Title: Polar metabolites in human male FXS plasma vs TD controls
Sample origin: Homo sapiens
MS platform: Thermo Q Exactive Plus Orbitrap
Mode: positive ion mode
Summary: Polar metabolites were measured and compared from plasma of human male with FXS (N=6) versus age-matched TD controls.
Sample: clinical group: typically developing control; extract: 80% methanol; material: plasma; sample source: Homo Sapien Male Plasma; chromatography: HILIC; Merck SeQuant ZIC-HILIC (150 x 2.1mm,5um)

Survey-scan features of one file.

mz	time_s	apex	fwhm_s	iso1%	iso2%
142.050	323	1.2e5	86	-	-
210.123	323	1.1e5	92	-	-
116.143	323	6.9e4	36	-	-
147.149	323	6.2e4	10	-	-
103.123	323	5.6e4	17	-	-
181.108	323	5.0e4	9	-	-
164.128	323	4.2e4	16	-	-
150.077	325	3.2e5	19	-	-
129.066	325	2.6e5	17	-	-
111.055	325	2.5e5	59	-	-
107.061	325	1.5e5	47	-	-
159.149	325	9.6e4	49	-	-
108.081	325	7.5e4	32	-	-
207.017	325	7.1e4	32	-	-
103.087	325	5.0e4	7	-	-
85.029	326	4.3e5	6	-	-
76.079	326	3.7e5	6	-	-
161.092	326	1.9e5	13	-	-
89.108	326	1.6e5	54	-	-
232.040	326	1.5e5	11	-	-
167.154	326	1.5e5	43	-	-
174.097	326	1.2e5	13	-	-
149.128	326	1.1e5	50	-	-
76.055	326	9.2e4	9	-	-
242.284	326	8.3e4	11	-	-
192.138	326	8.1e4	50	-	-
150.091	326	5.9e4	22	-	-
101.116	326	4.4e4	17	-	-
205.119	328	1.2e5	14	-	-
112.112	328	8.8e4	17	-	-
156.149	328	7.2e4	30	-	-
186.076	329	1.5e5	14	-	-
355.368	329	8.7e4	47	-	-
127.106	329	6.7e4	29	-	-
215.103	329	6.3e4	9	-	-
111.044	329	5.8e4	29	-	-
134.081	330	2.5e5	14	-	-
198.087	330	2.2e5	13	-	-
182.165	330	1.1e5	42	-	-
162.076	330	9.8e4	23	-	-
172.133	330	8.6e4	11	-	-
145.049	332	4.2e5	11	-	-
110.071	332	2.5e5	143	-	-
176.066	332	2.3e5	30	-	-
77.073	332	2.3e5	10	-	-
109.064	332	8.2e4	14	-	-
131.081	332	6.1e4	9	-	-
205.120	333	4.0e5	10	-	-
168.065	333	1.2e5	23	-	-
156.077	335	1.7e5	24	-	-
184.064	336	1.6e5	10	-	-
112.051	338	3.7e5	20	-	-
261.087	338	2.5e5	24	-	-
149.092	338	1.7e5	52	-	-
164.067	338	1.7e5	17	-	-
303.191	339	4.2e5	10	-	-
146.165	339	1.5e5	23	-	-
175.071	340	5.5e5	14	-	-
133.133	340	4.2e5	14	-	-
158.040	340	3.4e5	18	-	-
176.139	340	2.8e5	14	-	-
117.465	342	2.1e5	16	-	-
223.165	343	3.3e5	10	-	-
132.105	343	2.3e5	10	-	-
118.713	343	2.0e5	11	-	-
295.201	345	5.2e5	7	-	-
118.066	345	4.5e5	24	-	-
87.027	345	2.5e5	9	-	-
221.186	346	4.3e5	17	-	-
288.191	346	3.5e5	16	-	-
102.055	346	2.7e5	16	-	-
247.092	346	2.0e5	21	-	-
164.092	349	5.6e5	24	-	-
159.113	349	5.2e5	26	-	-
227.079	349	4.5e5	11	-	-
170.060	349	1.9e5	10	-	-
283.074	349	1.8e5	9	-	-
136.022	349	1.5e5	21	-	-
249.060	350	5.4e5	17	-	-
132.081	350	3.5e5	17	-	-
90.055	350	1.1e5	73	-	-
144.081	352	4.7e5	17	-	-
174.123	352	2.2e5	14	-	-
126.066	352	1.7e5	13	-	-
174.127	352	1.6e5	49	-	-
84.045	352	1.5e5	43	-	-
249.102	353	1.4e5	11	-	-
279.159	353	1.3e5	47	-	-
189.087	353	1.2e5	13	-	-
318.191	353	9.8e4	13	-	-
151.086	355	1.7e5	73	-	-
213.159	355	1.0e5	33	-	-
261.121	355	8.5e4	7	-	-
100.051	356	2.3e5	16	-	-
154.050	356	1.1e5	17	-	-
170.970	356	9.3e4	14	-	-
200.058	356	6.4e4	9	-	-
138.069	357	2.6e5	9	-	-
131.162	357	2.0e5	26	-	-
251.117	357	1.7e5	19	-	-
